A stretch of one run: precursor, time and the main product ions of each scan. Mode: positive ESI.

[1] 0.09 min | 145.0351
• picco 56.9653: 40
• picco 84.9598: 1000
• picco 85.9631: 22
• picco 97.0076: 56
• picco 99.0441: 14
• picco 102.9702: 270
• picco 104.0086: 13
• picco 120.9808: 156
• picco 121.9662: 61
• picco 122.0192: 692
• picco 134.0125: 18
• picco 138.9913: 19

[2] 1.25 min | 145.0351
• picco 56.9653: 46
• picco 81.0698: 30
• picco 84.9597: 1000
• picco 85.9630: 20
• picco 97.0075: 68
• picco 99.0438: 16
• picco 102.9702: 290
• picco 104.0084: 16
• picco 120.9807: 158
• picco 121.9658: 38
• picco 122.0191: 792
• picco 134.0122: 18
• picco 135.0073: 17
• picco 138.9915: 15

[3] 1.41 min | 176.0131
• picco 55.9348: 301
• picco 88.9684: 200
• picco 97.0076: 177
• picco 106.9916: 227
• picco 114.9714: 116
• picco 125.0024: 692
• picco 125.9608: 200
• picco 128.9506: 977
• picco 135.9452: 444
• picco 146.9612: 1000
• picco 153.9559: 391
• picco 158.0022: 127
• picco 158.9615: 100
• picco 176.0135: 109

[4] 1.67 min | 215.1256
• picco 84.9599: 129
• picco 157.0263: 122
• picco 176.9383: 96
• picco 194.9503: 87
• picco 215.1257: 1000

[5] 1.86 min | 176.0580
• picco 55.9349: 243
• picco 88.9685: 184
• picco 90.9478: 94
• picco 97.0079: 145
• picco 106.9920: 190
• picco 125.0025: 546
• picco 125.9611: 174
• picco 128.9507: 1000
• picco 135.9453: 372
• picco 144.0367: 130
• picco 146.9613: 931
• picco 153.9559: 381
• picco 158.0030: 100
• picco 158.9613: 92

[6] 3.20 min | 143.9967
• picco 56.9652: 104
• picco 70.0128: 57
• picco 79.0180: 527
• picco 81.0144: 21
• picco 84.9598: 1000
• picco 88.0232: 384
• picco 97.0077: 55
• picco 97.0282: 30
• picco 102.9702: 275
• picco 120.0236: 87
• picco 120.9808: 165
• picco 121.9661: 70
• picco 122.0192: 408
• picco 134.0123: 34

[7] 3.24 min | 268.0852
• picco 57.0704: 46
• picco 149.8149: 46
• picco 227.0590: 381
• picco 245.0695: 1000
• picco 246.0732: 52
• picco 257.0642: 49
• picco 263.0800: 413

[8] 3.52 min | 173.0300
• picco 89.9398: 21
• picco 90.9032: 53
• picco 97.0074: 34
• picco 99.0033: 117
• picco 107.9504: 44
• picco 122.0192: 644
• picco 125.9609: 67
• picco 127.1119: 18
• picco 130.9662: 91
• picco 131.9294: 40
• picco 132.0033: 168
• picco 148.9771: 212
• picco 149.9404: 124
• picco 150.0141: 1000

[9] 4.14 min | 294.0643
• picco 104.9695: 53
• picco 115.1501: 53
• picco 133.0645: 337
• picco 207.0338: 75
• picco 225.0434: 1000
• picco 233.8987: 55
• picco 243.0537: 529
• picco 249.0233: 87
• picco 253.0387: 104
• picco 266.0695: 64
• picco 271.0480: 119
• picco 272.0417: 82
• picco 272.0876: 204

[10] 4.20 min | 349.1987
• picco 56.0500: 311
• picco 58.0659: 47
• picco 102.0549: 76
• picco 112.0127: 52
• picco 349.1985: 1000

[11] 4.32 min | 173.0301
• picco 81.0335: 13
• picco 90.9033: 31
• picco 97.0075: 15
• picco 99.0033: 125
• picco 107.9500: 28
• picco 122.0192: 590
• picco 125.9614: 34
• picco 130.9661: 49
• picco 131.9299: 17
• picco 132.0034: 175
• picco 148.9770: 109
• picco 149.9408: 68
• picco 150.0142: 1000
• picco 173.0309: 17

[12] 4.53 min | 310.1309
• picco 85.9758: 63
• picco 95.0858: 87
• picco 139.9742: 68
• picco 235.8340: 76
• picco 269.1057: 498
• picco 287.1161: 1000
• picco 305.1264: 925

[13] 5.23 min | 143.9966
• picco 56.9652: 142
• picco 62.9294: 56
• picco 70.0128: 125
• picco 79.0180: 1000
• picco 81.0144: 20
• picco 84.9597: 219
• picco 88.0231: 662
• picco 91.0278: 15
• picco 97.0284: 36
• picco 102.9701: 57
• picco 103.9555: 28
• picco 120.9808: 25
• picco 121.9660: 371
• picco 122.0191: 116

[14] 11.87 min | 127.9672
• picco 57.9353: 22
• picco 59.0609: 43
• picco 59.9307: 45
• picco 67.9353: 38
• picco 82.0653: 25
• picco 84.0097: 36
• picco 85.0069: 1000
• picco 85.0397: 65
• picco 85.0761: 27
• picco 86.9412: 76
• picco 94.0121: 225
• picco 104.9517: 154
• picco 116.9719: 52
• picco 118.9674: 81

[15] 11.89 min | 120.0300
• picco 67.9352: 94
• picco 72.9374: 285
• picco 78.9307: 222
• picco 85.0070: 377
• picco 88.0043: 790
• picco 89.0020: 366
• picco 90.9478: 122
• picco 94.0122: 99
• picco 96.9410: 87
• picco 97.0095: 685
• picco 98.0073: 229
• picco 113.9636: 1000
• picco 115.9641: 197
• picco 117.9595: 328

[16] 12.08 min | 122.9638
• picco 56.9652: 289
• picco 61.0076: 15
• picco 70.0128: 193
• picco 79.0179: 1000
• picco 88.0231: 283

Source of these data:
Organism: Homo sapiens
Mass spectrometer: Q Exactive
Study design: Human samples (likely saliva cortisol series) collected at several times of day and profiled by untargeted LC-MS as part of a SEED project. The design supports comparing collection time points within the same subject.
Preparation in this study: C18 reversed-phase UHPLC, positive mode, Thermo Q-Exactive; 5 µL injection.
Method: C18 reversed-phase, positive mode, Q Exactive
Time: 10:00
Study: SEED - - part 1 Jan 2018
Tags: SEED, Human
MassIVE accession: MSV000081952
